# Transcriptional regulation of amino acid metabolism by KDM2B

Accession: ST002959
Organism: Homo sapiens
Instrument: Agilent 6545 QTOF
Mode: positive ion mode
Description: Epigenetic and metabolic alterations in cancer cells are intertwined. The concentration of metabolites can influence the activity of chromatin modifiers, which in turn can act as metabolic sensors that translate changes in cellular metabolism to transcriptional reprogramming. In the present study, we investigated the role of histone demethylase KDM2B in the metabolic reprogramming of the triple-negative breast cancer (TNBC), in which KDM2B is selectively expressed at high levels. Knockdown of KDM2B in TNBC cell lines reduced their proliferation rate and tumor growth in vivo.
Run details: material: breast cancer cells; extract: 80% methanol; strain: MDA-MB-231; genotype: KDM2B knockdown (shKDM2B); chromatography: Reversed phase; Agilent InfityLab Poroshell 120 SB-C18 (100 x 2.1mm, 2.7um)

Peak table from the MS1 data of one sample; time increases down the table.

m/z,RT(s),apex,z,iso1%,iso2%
227.200,874,1.9e5,-,-,-
407.112,874,1.7e5,-,-,-
437.030,874,3.4e5,1,29,-
350.077,874,2.3e5,-,-,-
233.153,874,1.7e5,-,-,-
133.079,875,9.5e5,-,-,-
153.127,875,1.9e5,-,-,-
191.179,876,2.0e5,-,-,-
209.190,876,1.9e5,-,-,-
271.226,876,4.1e5,-,-,-
478.264,876,3.0e5,-,-,-
302.268,876,1.6e5,-,-,-
310.201,877,1.5e6,1,15,-
265.179,877,2.8e5,-,-,-
277.109,877,2.1e5,-,-,-
338.232,877,1.6e5,-,-,-
259.189,878,3.0e5,-,-,-
245.174,878,2.8e5,-,-,-
282.205,878,2.3e5,-,-,-
288.195,878,2.1e5,-,-,-
443.111,878,2.0e5,1,28,-
466.316,878,1.9e5,-,-,-
483.341,878,1.5e5,-,-,-
286.237,878,1.5e5,-,-,-
154.049,878,1.9e5,-,-,-
261.180,879,3.4e5,-,-,-
239.211,879,2.2e5,-,-,-
227.211,879,2.0e5,-,-,-
296.219,880,3.2e5,-,-,-
193.158,880,2.5e5,-,-,-
210.185,880,2.4e5,-,-,-
347.326,880,1.6e5,-,-,-
336.104,881,3.1e5,-,-,-
256.226,881,2.6e5,-,-,-
309.205,882,5.5e5,-,-,-
442.278,882,5.4e5,1,22,-
221.153,882,1.8e5,-,-,-
326.232,882,1.5e5,-,-,-
233.189,883,8.7e5,-,-,-
355.148,883,5.5e5,1,19,-
372.175,883,1.8e5,-,-,-
399.121,883,1.8e5,1,35,-
332.279,883,1.5e5,-,-,-
430.887,883,6.7e5,-,-,-
447.914,883,5.0e5,1,10,84
432.884,883,5.0e5,-,-,-
428.890,883,3.2e5,-,-,-
445.917,883,2.8e5,-,-,-
451.907,883,1.9e5,-,-,-
434.881,883,1.9e5,-,-,-
279.231,883,1.8e5,-,-,-
243.195,884,8.4e5,-,-,-
257.210,884,8.3e5,-,-,-
236.221,884,3.3e5,-,-,-
219.195,885,4.1e5,-,-,-
311.232,885,3.1e5,-,-,-
114.055,885,2.9e5,-,-,-
191.179,885,2.4e5,-,-,-
153.127,885,2.2e5,-,-,-
209.190,885,1.9e5,-,-,-
270.278,886,1.7e5,-,-,-
294.206,888,7.8e5,-,-,-
271.132,888,6.7e5,-,-,-
285.205,888,3.4e5,-,-,-
269.258,888,4.1e5,-,-,-
262.200,888,3.5e5,-,-,-
299.221,888,2.3e5,-,-,-
289.085,888,2.2e5,-,-,-
322.237,888,1.8e5,-,-,-
211.169,889,4.1e5,1,17,-
310.201,889,3.9e5,-,-,-
267.194,889,3.7e5,-,-,-
359.242,889,2.7e5,-,-,-
302.231,889,2.0e5,-,-,-
247.190,889,1.6e5,-,-,-
289.237,889,1.6e5,-,-,-
376.269,890,5.1e5,1,22,-
320.242,890,2.2e5,-,-,-
205.158,891,1.9e5,-,-,-
335.196,891,1.9e5,-,-,-
352.222,891,1.8e5,-,-,-
348.273,891,1.5e5,-,-,-
287.221,892,4.7e5,-,-,-
276.216,892,4.0e5,-,-,-
273.205,892,2.1e5,-,-,-
142.159,892,1.6e5,-,-,-
483.142,892,1.1e6,1,33,-
272.258,892,4.1e5,-,-,-
259.189,892,1.7e5,-,-,-
220.205,893,4.7e5,-,-,-
322.200,893,1.9e5,-,-,-
297.242,894,3.0e5,-,-,-
306.162,895,1.6e5,-,-,-
291.195,896,2.9e5,1,19,-
253.143,896,1.9e5,-,-,-
302.138,896,1.8e5,-,-,-
326.232,896,1.5e5,-,-,-
349.105,897,1.5e6,1,26,3
302.305,897,9.7e5,1,19,-
283.274,897,3.3e5,-,-,-
354.283,897,4.3e5,1,21,-
209.153,898,1.8e5,-,-,-
332.118,899,7.5e5,-,-,-
421.127,899,3.8e5,1,23,-
297.289,899,3.6e5,-,-,-
272.221,899,2.5e5,-,-,-
241.227,899,2.3e5,-,-,-
399.129,899,1.8e5,-,-,-
203.106,900,1.1e6,1,14,-
294.206,900,1.0e6,-,-,-
221.116,900,9.6e5,1,15,-
240.231,900,4.0e5,-,-,-
322.237,900,3.7e5,1,19,-
238.143,900,2.7e5,-,-,-
293.173,901,4.9e5,-,-,-
310.201,901,2.3e5,-,-,-
315.092,901,2.0e5,-,-,-
239.211,902,7.4e5,-,-,-
344.104,902,6.9e5,1,19,-
372.134,902,6.6e5,1,23,-
400.167,902,1.5e5,-,-,-
223.063,902,6.6e5,-,-,-
313.236,902,3.8e5,1,17,-
334.221,902,1.5e5,-,-,-
186.185,903,1.4e6,-,-,-
242.283,903,1.2e6,-,-,-
333.118,903,1.7e5,-,-,-
269.258,904,1.3e6,-,-,-
270.242,904,4.5e5,-,-,-
350.231,904,1.7e5,-,-,-
298.346,905,1.3e6,1,21,-
470.274,905,9.0e5,1,29,-
305.174,905,8.0e5,1,18,-
322.200,905,3.9e5,1,21,-
404.264,905,2.8e5,-,-,-
234.161,906,6.9e5,-,-,-
336.104,906,1.7e5,-,-,-
301.176,906,8.6e5,1,16,-
318.299,906,6.0e5,-,-,-
365.140,906,4.4e5,1,28,-
620.362,906,2.4e5,1,37,-
310.237,906,1.8e5,-,-,-
307.246,907,3.1e5,-,-,-
267.267,907,2.2e5,-,-,-
379.120,907,1.7e5,-,-,-
485.123,908,1.9e5,1,28,-
127.073,909,1.5e5,-,-,-
362.253,909,5.5e5,1,19,-
345.227,909,4.9e5,-,-,-
285.241,909,1.7e5,-,-,-
483.143,909,1.5e5,-,-,-
227.200,910,3.9e5,-,-,-
262.237,910,1.5e5,-,-,-
286.237,911,1.8e5,-,-,-
527.042,911,2.5e5,1,31,-
449.099,912,4.0e5,1,30,-
472.175,912,2.6e5,1,38,-
374.341,912,2.2e5,1,39,-
853.224,912,1.5e5,1,61,-
281.246,913,1.7e5,-,-,-
297.289,914,6.5e5,-,-,-
225.184,915,3.9e5,-,-,-
262.201,915,1.7e5,-,-,-
295.226,916,3.5e5,-,-,-
515.551,916,2.7e5,-,-,-
272.258,916,1.8e5,-,-,-
358.294,916,1.7e5,-,-,-
298.080,916,1.7e5,-,-,-
557.405,917,1.3e6,1,39,-
301.188,917,1.1e6,-,-,-
536.477,917,7.9e5,1,45,-
352.295,917,7.6e5,1,24,-
163.111,917,5.9e5,-,-,-
366.274,917,4.6e5,-,-,-
379.130,917,4.1e5,-,-,-
284.294,917,3.7e5,-,-,-
317.268,917,2.5e5,-,-,-
302.231,917,2.1e5,-,-,-
299.257,917,1.9e5,-,-,-
185.164,917,1.7e5,-,-,-
363.157,917,1.6e5,-,-,-
517.329,918,2.8e5,1,38,-
285.205,918,2.1e5,-,-,-
191.085,918,8.2e5,-,-,-
291.195,918,7.9e5,1,21,-
221.116,918,6.8e5,1,14,-
538.349,918,2.2e5,1,34,-
147.044,918,2.2e5,-,-,-
294.242,919,2.2e5,-,-,-
127.039,919,1.5e5,-,-,-
256.263,920,7.2e5,-,-,-
162.989,920,7.1e5,-,-,-
83.086,920,2.0e5,-,-,-
273.205,920,5.4e5,-,-,-
216.195,920,2.3e5,-,-,-
276.216,920,2.2e5,-,-,-
193.158,920,2.2e5,-,-,-
297.082,921,7.2e5,-,-,-
181.158,921,1.8e5,-,-,-
282.205,921,1.7e5,-,-,-
411.122,922,2.6e5,1,22,-
297.289,923,9.4e5,1,19,-
311.305,924,4.8e5,1,19,-
271.226,925,1.1e6,1,18,-
257.210,925,8.9e5,-,-,-
302.268,925,2.3e5,-,-,-
131.961,925,1.5e5,-,-,-
498.269,925,7.1e5,1,25,-
259.189,925,6.5e5,1,17,-
274.237,925,3.5e5,1,27,-
143.070,925,1.5e5,-,-,-
343.154,926,7.6e5,1,22,-
388.211,926,2.9e5,1,28,-
288.195,926,2.2e5,-,-,-
458.179,927,9.6e5,1,27,-
360.179,927,8.7e5,1,22,-
362.289,929,3.3e5,1,17,-
450.320,929,2.9e5,1,27,-
327.252,929,2.2e5,-,-,-
467.347,929,2.0e5,1,35,-
345.263,929,1.6e5,-,-,-
290.232,929,4.4e5,-,-,-
301.237,929,3.3e5,-,-,-
111.080,929,2.0e5,-,-,-
287.221,929,1.9e5,-,-,-
221.153,930,9.2e5,1,13,-
447.282,930,2.3e5,2,49,-
300.288,930,2.1e5,-,-,-
200.200,930,1.9e5,-,-,-
346.258,930,1.7e5,-,-,-
307.200,931,1.2e6,1,18,-
443.111,931,4.2e5,1,28,-
497.158,931,2.7e5,1,31,-
452.320,931,2.5e5,-,-,-
288.253,932,1.3e6,1,19,-
431.384,932,7.6e5,-,-,-
215.182,932,2.0e5,-,-,-
153.005,932,1.5e5,-,-,-
229.199,932,6.7e5,-,-,-
426.320,932,6.1e5,-,-,-
469.296,932,1.8e5,2,52,-
373.274,932,1.7e5,-,-,-
325.320,933,4.3e5,1,29,-
538.349,933,3.8e5,1,30,-
471.106,933,3.7e5,1,28,-
274.273,933,2.5e5,-,-,-
269.210,934,3.2e5,-,-,-
127.072,934,1.8e5,-,-,-
281.246,934,1.6e5,-,-,-
375.219,935,6.4e5,-,-,-
243.195,935,5.9e5,-,-,-
284.294,935,3.4e5,-,-,-
209.153,935,3.2e5,-,-,-
343.192,935,1.9e5,-,-,-
314.268,935,1.5e5,-,-,-
173.132,935,1.5e5,-,-,-
384.218,935,1.4e5,-,-,-
241.227,936,4.6e5,-,-,-
301.140,936,2.8e5,-,-,-
432.386,936,2.2e5,-,-,-
352.248,936,2.0e5,-,-,-
469.127,936,1.8e5,-,-,-
286.237,937,6.0e5,1,21,-
205.085,938,8.8e5,1,13,-
323.232,938,2.5e5,-,-,-
150.026,938,2.4e5,-,-,-
241.215,939,3.6e5,-,-,-
316.284,939,1.7e5,-,-,-
330.169,939,9.0e5,1,18,-
335.124,939,2.4e5,-,-,-
386.232,939,2.3e5,1,29,-
334.294,939,2.1e5,-,-,-
329.183,941,9.7e5,-,-,-
306.193,941,4.1e5,-,-,-
407.125,941,3.2e5,-,-,-
264.195,941,2.8e5,-,-,-
270.242,941,1.6e5,-,-,-
394.269,941,1.6e5,-,-,-
269.246,942,7.7e5,-,-,-
380.242,942,1.8e5,-,-,-
127.039,942,1.5e5,-,-,-
285.242,942,1.5e5,-,-,-
315.252,943,4.1e5,-,-,-
286.273,943,4.1e5,-,-,-
507.142,943,2.5e5,-,-,-
211.205,943,1.7e5,-,-,-
538.349,943,1.6e5,-,-,-
152.008,943,1.5e5,-,-,-
133.079,943,1.4e6,-,-,-
289.236,943,2.4e5,-,-,-
158.096,944,4.7e5,-,-,-
443.111,944,3.3e5,-,-,-
83.086,944,2.0e5,-,-,-
176.093,944,2.0e5,-,-,-
303.205,944,1.6e5,-,-,-
253.227,945,1.2e6,1,15,-
239.200,945,2.0e5,-,-,-
335.231,945,1.8e5,-,-,-
469.127,946,3.3e5,1,23,-
213.159,947,1.9e5,-,-,-
404.300,947,1.8e5,-,-,-
461.077,948,4.3e5,1,24,35
330.263,948,2.6e5,-,-,-
261.184,948,2.4e5,-,-,-
339.344,948,1.8e5,-,-,-
326.377,949,1.2e6,1,25,-
114.091,949,2.8e5,-,-,-
436.325,949,1.7e5,1,27,-
372.309,949,1.6e5,-,-,-
239.127,949,1.5e5,-,-,-
199.180,950,8.1e5,-,-,-
275.106,950,2.6e5,-,-,-
453.367,950,2.3e5,1,32,-
233.189,950,2.1e5,-,-,-
360.361,951,1.3e6,1,28,-
364.295,951,9.4e5,1,19,-
378.274,951,6.9e5,1,19,-
391.130,951,6.7e5,1,22,14
313.187,952,1.5e6,-,-,-
581.405,952,1.4e6,1,43,8
236.200,952,1.3e6,1,15,-
323.232,952,7.0e5,-,-,-
289.190,952,4.8e5,-,-,-
322.248,952,3.6e5,-,-,-
259.166,952,3.3e5,-,-,-
163.111,952,3.2e5,-,-,-
369.134,952,3.2e5,1,25,48
351.125,952,2.1e5,-,-,-
353.162,952,2.0e5,-,-,-
350.279,952,1.8e5,-,-,-
337.108,952,3.0e5,-,-,-
293.173,953,1.1e6,1,24,-
382.315,954,3.4e5,-,-,-
117.102,954,2.4e5,-,-,-
362.253,954,1.7e5,-,-,-
315.195,955,7.8e5,-,-,-
117.091,955,2.8e5,-,-,-
350.341,955,2.8e5,1,25,-
266.210,955,1.8e5,-,-,-
327.007,956,5.0e5,-,-,-
257.210,956,4.2e5,-,-,-
314.268,956,3.0e5,-,-,-
239.200,956,2.6e5,-,-,-
251.199,956,1.9e5,-,-,-
417.320,956,1.8e5,-,-,-
314.146,956,1.5e5,-,-,-
426.341,957,3.1e5,-,-,-
287.221,957,1.8e5,-,-,-
260.221,957,1.7e5,-,-,-
276.216,957,1.6e5,-,-,-
273.205,957,3.5e5,-,-,-
346.330,958,3.3e5,-,-,-
241.227,958,2.4e5,-,-,-
139.111,959,1.5e5,-,-,-
299.305,959,1.0e6,-,-,-
334.294,959,3.2e5,-,-,-
348.273,959,2.2e5,-,-,-
358.294,959,2.0e5,-,-,-
156.952,959,2.0e5,-,-,-
256.226,960,8.5e5,-,-,-
253.216,960,6.3e5,1,21,-
225.220,960,5.4e5,-,-,-
594.161,960,4.4e5,1,37,-
270.242,960,3.5e5,-,-,-
470.368,960,2.7e5,1,26,-
273.184,961,2.3e5,-,-,-
357.171,961,1.7e5,-,-,-
154.955,962,5.5e5,-,-,-
158.012,962,2.9e5,-,-,-
186.981,962,2.3e5,-,-,-
233.189,962,2.2e5,-,-,-
439.152,962,1.5e5,-,-,-
293.173,962,1.3e6,1,22,-
162.989,962,8.4e5,-,-,-
389.111,962,7.8e5,1,27,18
160.005,962,6.5e5,-,-,-
127.979,962,6.4e5,-,-,-
406.137,962,3.6e5,1,28,16
302.231,962,3.1e5,-,-,-
267.267,962,2.7e5,1,24,-
514.395,962,2.5e5,1,26,-
346.258,962,1.9e5,-,-,-
304.247,963,4.3e5,1,18,-
213.184,963,2.0e5,-,-,-
301.237,963,1.8e5,-,-,-
315.252,964,4.0e5,-,-,-
344.315,965,2.3e5,-,-,-
303.206,965,2.2e5,-,-,-
269.211,965,2.1e5,-,-,-
163.132,965,2.0e5,-,-,-
558.420,965,1.8e5,-,-,-
335.232,966,3.8e5,-,-,-
253.227,966,6.9e5,1,19,-
192.979,966,4.4e5,-,-,-
402.356,966,2.3e5,-,-,-
444.308,966,1.8e5,-,-,-
312.325,967,1.5e6,-,-,-
141.958,967,9.9e5,-,-,-
205.987,967,5.5e5,-,-,-
362.289,967,3.1e5,-,-,-
